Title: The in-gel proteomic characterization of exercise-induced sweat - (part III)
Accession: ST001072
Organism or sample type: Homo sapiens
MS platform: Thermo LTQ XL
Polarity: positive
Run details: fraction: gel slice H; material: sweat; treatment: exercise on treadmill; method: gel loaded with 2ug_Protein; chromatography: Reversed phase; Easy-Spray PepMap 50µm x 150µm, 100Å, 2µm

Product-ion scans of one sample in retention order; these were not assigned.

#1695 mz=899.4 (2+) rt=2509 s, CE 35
(272.2,44)  (435.3,81)  (566.2,9)  (582.4,28)  (584.4,8)  (696.5,36)  (810.6,77)  (811.6,17)  (857.5,11)  (875.4,9)  (881.9,22)  (882.7,14)  (923.7,23)  (952.5,11)  (970.5,22)  (988.6,21)  (1036.7,14)  (1102.6,16)  (1196.7,48)  (1197.7,11)  (1216.7,13)  (1295.8,33)  (1296.9,13)  (1328.7,9)  (1345.8,19)  (1346.8,26)  (1363.7,69)  (1364.7,24)  (1491.8,16)  (1492.8,10)  (1508.9,40)  (1509.8,52)  (1510.8,17)  (1526.2,20)  (1526.8,100)  (1527.8,52)

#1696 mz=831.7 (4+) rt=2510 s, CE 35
(379.7,16)  (597.2,13)  (605.7,24)  (653.7,17)  (661.8,13)  (714.9,12)  (758.6,43)  (759.7,25)  (773.3,35)  (780.8,25)  (798.8,12)  (814.1,26)  (816.6,40)  (818.1,37)  (818.9,75)  (845.5,11)  (873.3,14)  (882.3,19)  (932.6,15)  (944.2,14)  (944.9,12)  (947.3,13)  (948.2,13)  (983.9,11)  (1000.4,14)  (1001.9,100)  (1009.5,13)  (1027.7,12)  (1033.7,11)  (1045.7,12)  (1058.0,25)  (1058.8,19)  (1060.9,13)  (1069.7,16)  (1108.7,21)  (1284.1,24)

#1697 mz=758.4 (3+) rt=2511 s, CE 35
(345.3,13)  (474.2,45)  (587.6,21)  (643.1,13)  (670.5,8)  (684.5,18)  (688.5,26)  (693.6,14)  (714.6,11)  (723.5,9)  (727.1,11)  (737.9,9)  (739.0,8)  (739.9,29)  (740.8,100)  (741.6,52)  (742.6,9)  (746.6,69)  (775.5,48)  (793.6,14)  (826.2,10)  (835.1,17)  (844.0,8)  (882.6,10)  (891.7,27)  (900.8,39)  (965.2,19)  (989.7,13)  (991.7,30)  (1000.6,25)  (1005.5,8)  (1032.3,10)  (1041.1,42)  (1041.8,12)  (1050.3,77)  (1100.8,11)

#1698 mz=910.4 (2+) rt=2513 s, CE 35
(763.6,13)  (856.5,15)  (865.0,63)  (865.8,31)  (879.5,38)  (880.2,35)  (881.1,13)  (886.8,15)  (887.9,14)  (888.8,100)  (891.4,18)  (892.7,74)  (893.5,43)  (894.3,16)  (895.7,41)  (896.3,27)  (897.7,19)  (901.5,28)  (902.2,64)  (1036.7,13)  (1037.8,17)  (1039.1,24)  (1124.8,17)  (1158.8,14)  (1202.0,18)  (1238.6,16)  (1257.7,24)  (1357.7,22)  (1358.8,15)  (1385.9,19)  (1386.9,13)  (1520.8,25)  (1521.9,23)  (1548.8,62)  (1549.9,34)  (1664.0,19)

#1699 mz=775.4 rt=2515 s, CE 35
(284.1,7)  (328.2,5)  (345.2,36)  (413.3,6)  (457.3,13)  (466.1,12)  (474.0,5)  (484.1,14)  (502.1,13)  (565.3,15)  (583.2,6)  (587.5,7)  (633.2,5)  (658.3,6)  (659.4,8)  (660.5,6)  (696.6,12)  (712.7,5)  (713.6,9)  (718.0,16)  (727.6,15)  (731.5,32)  (732.2,6)  (733.9,6)  (739.7,12)  (740.7,16)  (741.6,5)  (745.5,21)  (748.6,13)  (753.6,5)  (754.4,5)  (756.6,11)  (757.5,100)  (758.6,46)  (760.4,7)  (762.4,6)

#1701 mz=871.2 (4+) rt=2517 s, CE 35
(544.6,53)  (728.6,7)  (766.3,21)  (799.3,50)  (971.8,17)  (1055.6,10)  (1056.4,8)  (1087.2,5)  (1087.8,45)  (1088.7,12)  (1112.9,4)  (1148.9,31)  (1198.5,100)

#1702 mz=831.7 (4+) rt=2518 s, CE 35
(379.9,18)  (590.5,16)  (605.3,15)  (653.2,18)  (661.7,14)  (707.7,18)  (758.6,52)  (759.7,28)  (760.7,28)  (773.3,51)  (780.4,44)  (798.1,27)  (799.0,15)  (814.4,31)  (815.5,17)  (816.7,37)  (818.7,100)  (882.1,19)  (882.9,15)  (932.6,18)  (944.4,26)  (948.3,16)  (993.1,15)  (1000.5,14)  (1001.7,75)  (1002.4,37)  (1009.1,17)  (1027.8,15)  (1033.6,14)  (1045.8,17)  (1058.2,29)  (1058.8,25)  (1060.7,16)  (1069.8,22)  (1108.9,18)  (1197.1,14)

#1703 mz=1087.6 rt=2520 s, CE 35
(368.2,7)  (481.3,11)  (710.6,6)  (727.3,11)  (728.5,100)  (840.7,15)  (843.6,5)  (941.6,7)  (1069.7,10)

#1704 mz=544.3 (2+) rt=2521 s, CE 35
(217.1,16)  (245.2,14)  (360.2,52)  (361.2,9)  (525.2,5)  (526.1,14)  (527.2,4)  (728.5,100)  (729.6,23)  (843.6,84)  (844.6,21)  (990.5,10)  (991.7,4)

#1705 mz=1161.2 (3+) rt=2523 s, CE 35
(632.5,6)  (728.5,37)  (729.5,6)  (906.4,5)  (958.3,6)  (971.9,33)  (990.7,5)  (1052.9,6)  (1087.7,100)  (1088.7,32)  (1089.7,5)  (1111.1,7)  (1133.9,5)  (1143.4,8)  (1148.7,8)  (1181.7,7)  (1186.7,6)  (1189.3,5)  (1198.4,32)  (1214.9,8)  (1310.5,5)  (1341.1,5)  (1346.8,5)  (1372.6,8)  (1378.0,41)  (1378.9,21)  (1425.6,11)  (1439.8,17)  (1440.7,5)  (1445.2,8)  (1457.8,7)  (1540.9,35)  (1542.0,26)  (1543.0,6)  (1942.1,13)  (1942.8,10)

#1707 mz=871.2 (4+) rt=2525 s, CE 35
(360.2,5)  (544.4,73)  (545.1,12)  (594.0,4)  (728.6,18)  (757.1,7)  (766.4,34)  (799.3,90)  (800.5,4)  (831.6,6)  (843.5,13)  (853.5,5)  (971.5,24)  (972.2,16)  (990.7,8)  (1019.6,6)  (1055.8,38)  (1079.2,9)  (1087.1,6)  (1087.7,97)  (1088.8,20)  (1112.8,5)  (1133.7,4)  (1134.5,7)  (1141.9,4)  (1148.9,62)  (1149.9,4)  (1198.1,100)  (1198.8,87)

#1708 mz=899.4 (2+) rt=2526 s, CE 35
(272.3,30)  (435.3,58)  (485.4,6)  (566.3,7)  (582.5,22)  (584.5,6)  (696.6,23)  (749.5,7)  (778.0,6)  (810.5,68)  (857.5,12)  (867.0,8)  (868.0,6)  (880.5,11)  (881.5,10)  (882.2,23)  (923.7,22)  (952.5,16)  (970.7,19)  (988.6,14)  (1036.8,10)  (1102.7,9)  (1196.7,38)  (1216.7,10)  (1295.8,32)  (1328.7,7)  (1345.9,15)  (1346.8,19)  (1363.7,62)  (1395.0,6)  (1490.8,7)  (1491.7,15)  (1508.8,30)  (1509.8,31)  (1526.1,7)  (1526.8,100)

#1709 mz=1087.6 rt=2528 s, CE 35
(368.3,7)  (481.4,11)  (560.5,4)  (582.3,4)  (710.5,7)  (727.6,16)  (728.5,100)  (840.5,20)  (843.7,7)  (941.6,7)  (959.5,4)  (1068.8,6)  (1069.7,12)

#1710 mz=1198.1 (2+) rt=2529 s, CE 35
(988.3,11)  (1021.6,8)  (1028.9,9)  (1035.4,17)  (1069.7,9)  (1085.4,14)  (1086.2,18)  (1097.6,10)  (1106.1,11)  (1107.1,12)  (1114.1,10)  (1117.1,8)  (1133.1,12)  (1134.4,10)  (1142.2,11)  (1145.2,8)  (1154.0,8)  (1164.5,8)  (1166.8,11)  (1169.0,10)  (1176.1,12)  (1177.3,12)  (1179.6,40)  (1180.7,100)  (1181.6,37)  (1182.7,10)  (1184.1,12)  (1184.8,14)  (1309.0,11)  (1310.7,17)  (1348.5,8)  (1361.3,10)  (1634.7,17)  (1791.1,15)  (1941.8,10)  (1942.9,10)

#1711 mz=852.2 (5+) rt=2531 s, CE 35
(258.2,9)  (286.1,12)  (559.5,7)  (680.5,10)  (785.3,7)  (834.2,14)  (835.1,8)  (913.9,8)  (918.6,13)  (922.7,12)  (942.0,7)  (950.9,12)  (971.6,7)  (985.5,15)  (989.3,22)  (990.1,52)  (993.6,47)  (994.3,100)  (1025.3,7)  (1028.5,8)  (1033.7,7)  (1047.4,17)  (1064.5,8)  (1077.4,7)  (1104.1,11)  (1129.0,13)  (1134.7,23)  (1166.8,14)  (1172.5,27)  (1223.7,14)  (1224.4,14)  (1229.1,11)  (1229.8,76)  (1230.5,28)  (1262.8,8)  (1315.0,10)

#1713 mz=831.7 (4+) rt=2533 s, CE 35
(379.7,19)  (653.2,23)  (714.8,27)  (758.6,56)  (759.6,36)  (760.6,23)  (771.4,18)  (773.2,38)  (780.4,59)  (781.3,17)  (797.8,21)  (812.0,23)  (813.5,16)  (814.2,30)  (816.1,29)  (817.0,21)  (817.8,34)  (818.7,100)  (850.5,16)  (882.1,21)  (932.7,27)  (944.3,25)  (947.4,17)  (948.3,19)  (951.6,18)  (953.6,17)  (1000.4,25)  (1001.8,81)  (1009.2,31)  (1009.9,18)  (1045.7,22)  (1058.4,36)  (1060.3,17)  (1069.3,27)  (1283.2,16)  (1284.1,20)

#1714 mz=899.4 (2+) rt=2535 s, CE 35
(272.2,26)  (435.4,48)  (582.4,19)  (584.3,5)  (696.5,24)  (777.4,6)  (810.7,48)  (857.6,8)  (858.8,5)  (862.4,5)  (867.2,9)  (868.1,5)  (875.4,8)  (880.7,13)  (881.5,13)  (882.2,19)  (923.6,20)  (952.4,7)  (970.5,17)  (988.6,15)  (1036.7,9)  (1084.6,6)  (1087.2,8)  (1102.5,11)  (1196.9,40)  (1199.7,5)  (1216.8,8)  (1295.9,28)  (1328.8,5)  (1345.8,16)  (1346.7,14)  (1363.7,50)  (1491.8,8)  (1508.7,24)  (1509.7,36)  (1526.7,100)

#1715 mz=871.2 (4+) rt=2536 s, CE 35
(355.3,5)  (544.5,59)  (715.4,5)  (722.7,6)  (728.5,18)  (766.2,25)  (786.1,6)  (788.5,6)  (799.2,77)  (805.6,5)  (817.4,5)  (831.7,7)  (839.3,7)  (843.7,6)  (849.9,6)  (851.5,5)  (852.5,6)  (853.4,19)  (856.7,7)  (858.9,7)  (971.5,21)  (972.3,5)  (985.2,6)  (990.6,6)  (1019.7,14)  (1055.6,26)  (1056.3,6)  (1065.9,5)  (1066.7,5)  (1087.7,70)  (1088.8,9)  (1133.8,7)  (1148.7,39)  (1189.4,5)  (1198.2,100)  (1198.8,25)

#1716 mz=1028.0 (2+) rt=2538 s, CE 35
(417.3,11)  (530.5,14)  (652.4,5)  (653.4,5)  (677.6,25)  (797.4,5)  (806.0,35)  (821.6,5)  (825.8,6)  (834.6,34)  (838.5,10)  (839.5,22)  (840.6,5)  (856.6,10)  (897.7,22)  (918.9,11)  (927.6,84)  (971.1,12)  (1009.9,14)  (1010.8,20)  (1011.7,28)  (1142.8,15)  (1158.6,6)  (1182.9,6)  (1199.8,100)  (1361.5,7)  (1378.7,7)  (1385.8,48)  (1610.9,25)  (1621.8,6)  (1638.7,6)  (1667.9,43)  (1734.1,6)  (1734.8,8)  (1751.9,13)  (1880.9,8)

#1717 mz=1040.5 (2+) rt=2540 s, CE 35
(579.5,9)  (782.7,7)  (800.5,6)  (866.6,16)  (965.5,16)  (967.0,8)  (974.5,14)  (994.7,5)  (1004.8,7)  (1005.7,6)  (1007.4,7)  (1008.0,16)  (1013.8,22)  (1014.7,12)  (1016.1,17)  (1017.0,17)  (1022.5,100)  (1023.4,83)  (1024.5,5)  (1025.1,8)  (1025.9,6)  (1031.6,33)  (1112.7,6)  (1203.8,6)  (1214.6,5)  (1215.5,5)  (1280.8,45)  (1281.8,17)  (1381.8,17)  (1382.9,8)  (1529.0,6)  (1776.0,6)  (1786.9,5)  (1888.1,8)  (1904.9,20)  (1906.1,6)

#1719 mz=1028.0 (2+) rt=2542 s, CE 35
(388.2,6)  (417.3,11)  (530.5,14)  (653.4,6)  (677.6,26)  (806.2,41)  (834.8,43)  (838.5,12)  (839.4,22)  (840.6,10)  (856.4,11)  (897.6,20)  (919.2,11)  (927.8,100)  (962.4,6)  (971.4,14)  (1009.8,9)  (1010.7,20)  (1011.6,34)  (1012.9,11)  (1142.8,12)  (1182.6,6)  (1199.1,10)  (1199.8,82)  (1200.8,31)  (1361.6,6)  (1385.9,35)  (1386.9,17)  (1610.9,23)  (1611.9,9)  (1667.9,30)  (1669.0,17)  (1734.9,6)  (1751.9,8)  (1752.8,7)  (1880.9,6)

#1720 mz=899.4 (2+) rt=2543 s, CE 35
(272.2,45)  (435.3,79)  (582.4,24)  (584.5,10)  (696.5,35)  (810.5,66)  (811.5,15)  (857.5,11)  (875.4,11)  (881.8,30)  (882.6,24)  (923.6,27)  (952.8,12)  (970.6,25)  (988.5,20)  (1036.8,9)  (1102.6,13)  (1196.7,36)  (1197.8,17)  (1216.5,15)  (1295.8,30)  (1296.9,13)  (1345.7,17)  (1346.8,23)  (1347.7,10)  (1363.8,63)  (1364.8,25)  (1490.8,8)  (1491.8,16)  (1492.9,8)  (1508.7,27)  (1509.7,55)  (1510.9,21)  (1526.2,9)  (1526.8,100)  (1527.8,48)

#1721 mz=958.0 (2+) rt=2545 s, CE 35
(448.5,28)  (561.4,16)  (660.5,21)  (694.4,7)  (729.6,10)  (787.5,19)  (835.2,7)  (840.6,8)  (844.0,49)  (845.7,100)  (906.5,7)  (921.5,16)  (922.6,25)  (926.9,10)  (930.9,7)  (937.0,7)  (939.0,18)  (939.6,52)  (940.5,61)  (941.8,11)  (1052.6,17)  (1053.7,11)  (1057.7,21)  (1070.6,23)  (1126.6,8)  (1186.7,7)  (1301.8,13)  (1336.6,13)  (1354.6,9)  (1415.8,10)  (1449.9,9)  (1467.8,23)  (1473.0,27)  (1555.0,7)  (1573.9,18)  (1768.9,9)

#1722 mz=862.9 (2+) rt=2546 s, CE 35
(389.4,25)  (402.4,28)  (515.4,38)  (628.5,30)  (631.6,20)  (715.6,100)  (716.4,27)  (734.2,28)  (748.2,32)  (769.1,29)  (797.5,65)  (798.2,33)  (799.7,24)  (808.5,62)  (816.3,37)  (817.3,19)  (828.7,53)  (829.6,31)  (833.2,55)  (834.5,25)  (842.6,25)  (844.1,77)  (845.0,28)  (845.7,23)  (851.4,27)  (905.7,42)  (907.6,23)  (991.8,60)  (993.9,21)  (1078.2,22)  (1106.8,64)  (1107.9,24)  (1192.3,28)  (1235.8,29)  (1336.8,39)  (1337.7,24)

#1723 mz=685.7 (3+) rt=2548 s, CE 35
(342.2,23)  (417.5,29)  (506.6,25)  (530.5,43)  (549.3,28)  (563.3,28)  (571.0,35)  (571.8,44)  (596.5,22)  (597.3,28)  (600.5,37)  (613.0,26)  (627.2,24)  (639.3,30)  (641.1,22)  (647.9,22)  (649.2,39)  (649.8,23)  (667.0,100)  (667.7,98)  (668.4,64)  (669.4,33)  (670.5,29)  (673.8,62)  (676.5,29)  (677.6,47)  (806.1,39)  (818.6,27)  (820.2,61)  (825.9,40)  (826.6,29)  (834.9,23)  (840.8,24)  (856.5,50)  (870.8,26)  (897.6,25)

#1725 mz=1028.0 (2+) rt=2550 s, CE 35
(417.4,15)  (530.5,18)  (653.5,7)  (677.6,27)  (806.2,52)  (821.3,7)  (825.8,7)  (834.7,47)  (838.5,7)  (839.5,26)  (840.6,10)  (856.5,11)  (897.7,21)  (898.7,8)  (919.2,10)  (927.5,58)  (928.2,48)  (971.4,15)  (1009.5,7)  (1010.6,30)  (1011.6,39)  (1012.8,15)  (1142.8,12)  (1182.1,7)  (1199.7,100)  (1200.7,37)  (1361.7,10)  (1385.8,41)  (1386.9,20)  (1611.1,18)  (1612.2,12)  (1621.8,7)  (1668.0,33)  (1669.0,19)  (1735.0,8)  (1751.9,7)

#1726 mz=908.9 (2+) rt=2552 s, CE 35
(272.3,28)  (435.3,62)  (436.3,6)  (566.4,5)  (582.4,20)  (584.4,5)  (696.5,25)  (761.5,6)  (810.5,53)  (811.5,11)  (876.5,10)  (890.9,12)  (892.1,16)  (894.7,8)  (971.5,10)  (989.6,16)  (1007.5,21)  (1036.6,9)  (1037.7,13)  (1038.7,19)  (1121.5,13)  (1215.7,23)  (1235.6,15)  (1314.9,15)  (1315.9,5)  (1364.6,15)  (1365.7,14)  (1382.7,63)  (1383.7,26)  (1510.7,9)  (1511.5,11)  (1527.7,23)  (1528.8,38)  (1545.1,16)  (1545.8,100)  (1546.8,37)

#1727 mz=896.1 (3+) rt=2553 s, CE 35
(724.8,8)  (725.5,40)  (781.9,9)  (803.4,8)  (821.7,7)  (830.3,6)  (837.7,8)  (838.3,20)  (847.3,30)  (850.0,9)  (854.3,7)  (855.6,8)  (863.5,18)  (864.3,23)  (866.5,25)  (874.5,12)  (875.6,100)  (876.3,64)  (878.3,29)  (879.3,18)  (880.5,10)  (881.3,8)  (882.1,10)  (884.4,7)  (887.6,7)  (925.4,34)  (937.5,40)  (938.6,7)  (973.0,9)  (982.0,75)  (982.7,8)  (994.5,6)  (1031.3,30)  (1032.2,9)  (1096.2,12)  (1153.0,25)

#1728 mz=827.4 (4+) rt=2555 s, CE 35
(597.1,18)  (708.3,24)  (758.5,28)  (759.5,19)  (764.7,22)  (771.4,29)  (772.1,19)  (773.3,100)  (780.9,19)  (792.8,26)  (803.7,17)  (805.9,22)  (809.0,48)  (809.8,38)  (810.6,43)  (811.7,27)  (814.1,29)  (814.8,28)  (815.7,18)  (816.6,33)  (845.6,18)  (881.6,22)  (887.3,21)  (933.0,22)  (935.8,22)  (944.5,57)  (949.0,27)  (993.0,27)  (993.7,28)  (996.0,19)  (1001.6,57)  (1002.3,76)  (1027.7,27)  (1028.5,31)  (1036.9,18)  (1060.4,18)

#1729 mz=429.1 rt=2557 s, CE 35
(319.0,6)  (341.0,100)  (358.2,7)  (358.9,5)  (410.3,5)  (411.1,10)

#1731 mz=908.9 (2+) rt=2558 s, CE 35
(272.3,36)  (435.3,71)  (436.3,8)  (582.4,18)  (696.5,30)  (810.6,62)  (811.5,16)  (876.5,16)  (886.5,8)  (890.5,9)  (891.4,29)  (892.2,26)  (894.5,16)  (971.4,10)  (989.5,20)  (1007.5,18)  (1036.6,10)  (1037.6,21)  (1038.8,37)  (1121.7,10)  (1215.8,21)  (1216.8,8)  (1235.7,12)  (1314.7,13)  (1346.9,8)  (1364.7,16)  (1365.7,15)  (1382.7,69)  (1383.8,21)  (1509.7,11)  (1510.7,13)  (1527.8,24)  (1528.7,47)  (1529.7,14)  (1545.8,100)  (1546.8,54)

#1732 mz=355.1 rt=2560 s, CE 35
(267.0,100)  (285.1,15)  (337.2,4)  (339.1,4)

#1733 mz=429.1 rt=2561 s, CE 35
(319.1,6)  (341.0,100)  (358.3,6)  (358.9,6)  (410.4,5)  (411.2,9)

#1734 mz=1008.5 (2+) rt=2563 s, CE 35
(601.5,13)  (758.6,39)  (780.4,18)  (836.6,55)  (837.3,50)  (845.6,25)  (846.7,10)  (894.4,13)  (915.6,12)  (932.7,79)  (933.7,16)  (942.4,9)  (943.2,10)  (944.3,14)  (951.0,39)  (951.8,100)  (971.6,68)  (972.7,19)  (977.0,12)  (980.7,12)  (987.3,15)  (990.7,38)  (991.6,33)  (993.5,12)  (994.2,15)  (1045.8,78)  (1046.8,27)  (1084.9,30)  (1085.8,13)  (1171.9,11)  (1201.8,49)  (1202.9,24)  (1227.5,19)  (1240.9,10)  (1315.0,18)  (1316.0,10)

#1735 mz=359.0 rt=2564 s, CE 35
(212.1,6)  (245.2,5)  (246.1,6)  (268.0,11)  (269.1,15)  (270.0,22)  (271.1,12)  (286.9,7)  (287.9,6)  (289.0,4)  (299.1,4)  (301.2,4)  (313.1,5)  (315.1,6)  (318.0,6)  (323.1,6)  (327.0,11)  (331.3,4)  (339.1,4)  (340.4,31)  (341.1,100)  (342.1,8)  (343.0,5)  (358.8,9)

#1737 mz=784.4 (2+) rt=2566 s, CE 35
(262.3,6)  (289.2,9)  (334.0,12)  (425.3,22)  (447.2,11)  (504.4,5)  (554.4,35)  (573.3,5)  (591.6,6)  (609.0,5)  (618.0,9)  (682.5,13)  (691.5,22)  (717.5,77)  (720.3,21)  (738.5,9)  (765.7,8)  (766.4,13)  (830.6,41)  (833.5,20)  (851.4,30)  (977.6,39)  (996.5,12)  (1014.6,22)  (1064.6,27)  (1103.6,19)  (1121.6,100)  (1125.6,8)  (1143.6,19)  (1216.7,9)  (1234.7,30)  (1288.7,6)  (1306.5,21)  (1393.6,16)

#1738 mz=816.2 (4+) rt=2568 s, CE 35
(687.5,93)  (688.6,21)  (710.0,15)  (733.1,47)  (739.3,26)  (753.5,15)  (761.5,26)  (762.8,13)  (764.6,16)  (767.4,16)  (770.7,100)  (776.7,44)  (794.8,13)  (797.7,15)  (798.4,53)  (799.1,20)  (801.1,15)  (804.4,40)  (834.5,31)  (847.4,25)  (853.5,98)  (859.5,32)  (861.0,16)  (870.0,54)  (870.7,21)  (935.0,21)  (935.7,82)  (936.6,27)  (972.4,22)  (1000.2,14)  (1064.1,18)  (1098.9,59)  (1107.9,32)  (1164.5,13)  (1205.9,22)  (1288.6,16)

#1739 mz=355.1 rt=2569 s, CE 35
(267.0,100)  (284.9,17)  (337.1,5)

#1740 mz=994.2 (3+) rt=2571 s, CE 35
(821.5,14)  (822.7,10)  (835.6,18)  (880.7,9)  (919.8,12)  (928.9,9)  (936.4,12)  (949.7,11)  (950.9,16)  (957.9,13)  (963.0,9)  (966.7,18)  (969.6,13)  (971.8,11)  (972.8,12)  (975.3,11)  (976.6,69)  (977.7,24)  (979.3,10)  (1028.0,9)  (1079.0,21)  (1079.9,10)  (1111.6,23)  (1113.5,17)  (1114.3,42)  (1128.7,19)  (1145.7,10)  (1150.3,12)  (1157.5,100)  (1158.6,22)  (1203.7,11)  (1247.4,39)  (1270.4,9)  (1282.0,25)  (1291.0,98)  (1327.3,11)

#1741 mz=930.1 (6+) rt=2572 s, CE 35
(758.5,95)  (759.6,21)  (845.4,25)  (858.7,48)  (862.3,25)  (882.3,33)  (884.3,23)  (886.2,28)  (896.5,22)  (897.4,31)  (899.5,21)  (900.4,43)  (901.2,20)  (903.8,67)  (907.3,100)  (908.3,33)  (911.3,51)  (912.5,46)  (915.5,39)  (943.3,22)  (961.2,69)  (998.4,28)  (999.3,34)  (1016.8,31)  (1040.9,21)  (1111.1,21)  (1129.6,20)  (1133.6,39)  (1134.3,20)  (1138.6,79)  (1144.5,40)  (1162.1,38)  (1183.8,41)  (1201.1,75)  (1205.6,76)  (1206.3,21)
